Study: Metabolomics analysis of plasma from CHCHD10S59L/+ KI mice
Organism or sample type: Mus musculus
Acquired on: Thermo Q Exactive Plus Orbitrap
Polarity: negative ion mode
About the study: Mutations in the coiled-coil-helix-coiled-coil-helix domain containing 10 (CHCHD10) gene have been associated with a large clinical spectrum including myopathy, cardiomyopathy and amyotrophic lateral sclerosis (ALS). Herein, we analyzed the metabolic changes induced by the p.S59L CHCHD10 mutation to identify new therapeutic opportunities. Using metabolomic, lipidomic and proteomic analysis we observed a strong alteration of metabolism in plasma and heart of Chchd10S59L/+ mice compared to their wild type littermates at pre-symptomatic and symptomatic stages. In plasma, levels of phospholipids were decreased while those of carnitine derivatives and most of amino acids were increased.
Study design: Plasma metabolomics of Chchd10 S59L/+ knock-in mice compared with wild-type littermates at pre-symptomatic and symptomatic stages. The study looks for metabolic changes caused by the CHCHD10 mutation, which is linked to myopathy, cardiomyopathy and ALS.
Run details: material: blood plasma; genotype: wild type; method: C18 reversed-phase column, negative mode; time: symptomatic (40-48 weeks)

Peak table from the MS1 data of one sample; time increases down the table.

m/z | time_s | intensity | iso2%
257.213 | 784 | 1.1e6 | -
146.960 | 784 | 5.7e5 | -
328.904 | 784 | 3.7e5 | -
325.200 | 784 | 2.4e5 | -
284.224 | 785 | 3.4e5 | -
258.216 | 785 | 2.0e5 | -
491.266 | 785 | 3.3e5 | -
478.294 | 785 | 1.7e5 | -
674.291 | 785 | 7.1e5 | -
520.911 | 785 | 5.5e5 | -
362.942 | 785 | 2.9e5 | -
445.260 | 785 | 1.9e5 | -
345.244 | 785 | 1.9e5 | -
403.208 | 786 | 2.0e5 | -
297.244 | 786 | 1.0e6 | -
335.221 | 786 | 6.0e5 | -
238.932 | 786 | 2.6e5 | -
365.231 | 787 | 1.8e5 | -
271.228 | 787 | 3.6e5 | -
298.247 | 787 | 2.4e5 | -
279.128 | 788 | 1.8e5 | -
680.319 | 789 | 2.4e5 | -
294.954 | 789 | 2.4e5 | -
701.310 | 789 | 2.0e5 | -
114.933 | 789 | 7.4e5 | -
768.295 | 789 | 2.9e5 | -
613.335 | 790 | 4.4e5 | -
700.307 | 790 | 6.8e5 | -
566.337 | 790 | 5.3e5 | -
724.307 | 790 | 1.8e5 | -
421.258 | 790 | 3.1e5 | -
337.200 | 791 | 3.7e5 | -
114.933 | 791 | 7.2e5 | -
341.213 | 792 | 5.8e5 | -
319.228 | 792 | 1.9e5 | -
300.263 | 792 | 2.9e5 | -
249.964 | 792 | 1.9e5 | -
184.915 | 792 | 3.9e5 | -
367.247 | 792 | 2.4e5 | -
243.197 | 793 | 3.5e5 | -
198.931 | 793 | 4.4e5 | -
526.316 | 793 | 1.1e6 | -
500.279 | 793 | 3.8e5 | -
524.279 | 793 | 3.7e5 | -
476.279 | 794 | 3.7e5 | -
594.304 | 794 | 2.0e5 | -
398.230 | 794 | 6.6e5 | -
401.208 | 794 | 1.9e5 | -
333.221 | 794 | 5.6e5 | -
413.292 | 794 | 5.2e5 | -
100.932 | 794 | 2.4e5 | -
273.187 | 794 | 1.9e5 | -
498.290 | 795 | 9.6e5 | -
527.319 | 795 | 3.0e5 | -
193.090 | 795 | 2.2e5 | -
457.333 | 795 | 2.1e5 | -
580.340 | 795 | 1.7e5 | -
295.228 | 795 | 6.9e5 | -
443.350 | 795 | 4.7e5 | -
97.930 | 795 | 2.2e5 | -
342.172 | 795 | 1.0e6 | -
249.150 | 795 | 2.7e5 | -
407.281 | 796 | 7.3e5 | -
650.869 | 796 | 3.0e5 | -
372.902 | 796 | 3.1e5 | -
246.887 | 796 | 1.9e5 | -
325.170 | 796 | 1.8e5 | -
465.215 | 796 | 3.7e5 | -
440.890 | 796 | 3.6e5 | -
343.228 | 796 | 2.2e5 | -
268.869 | 796 | 1.7e5 | -
347.260 | 797 | 2.9e5 | -
718.857 | 797 | 2.1e5 | -
401.255 | 797 | 1.8e5 | -
113.988 | 797 | 5.9e5 | -
118.926 | 797 | 4.6e5 | -
117.924 | 797 | 4.7e5 | -
134.894 | 797 | 3.3e5 | -
712.406 | 797 | 2.5e5 | -
100.925 | 798 | 4.9e5 | -
748.307 | 798 | 4.6e5 | -
252.074 | 798 | 2.1e5 | -
145.923 | 798 | 3.1e5 | -
444.973 | 798 | 2.0e5 | -
552.310 | 798 | 1.9e5 | -
358.261 | 798 | 2.3e5 | -
351.203 | 798 | 4.3e5 | -
816.295 | 798 | 2.0e5 | -
313.112 | 799 | 2.6e5 | -
792.295 | 799 | 2.4e5 | -
749.311 | 799 | 2.3e5 | -
724.307 | 799 | 6.7e5 | 19
658.326 | 799 | 2.1e5 | -
442.257 | 799 | 3.0e5 | -
209.085 | 799 | 2.4e5 | -
145.050 | 800 | 5.7e5 | -
674.278 | 800 | 1.9e5 | -
578.303 | 800 | 2.9e5 | -
257.159 | 800 | 1.7e5 | -
657.323 | 800 | 7.9e5 | -
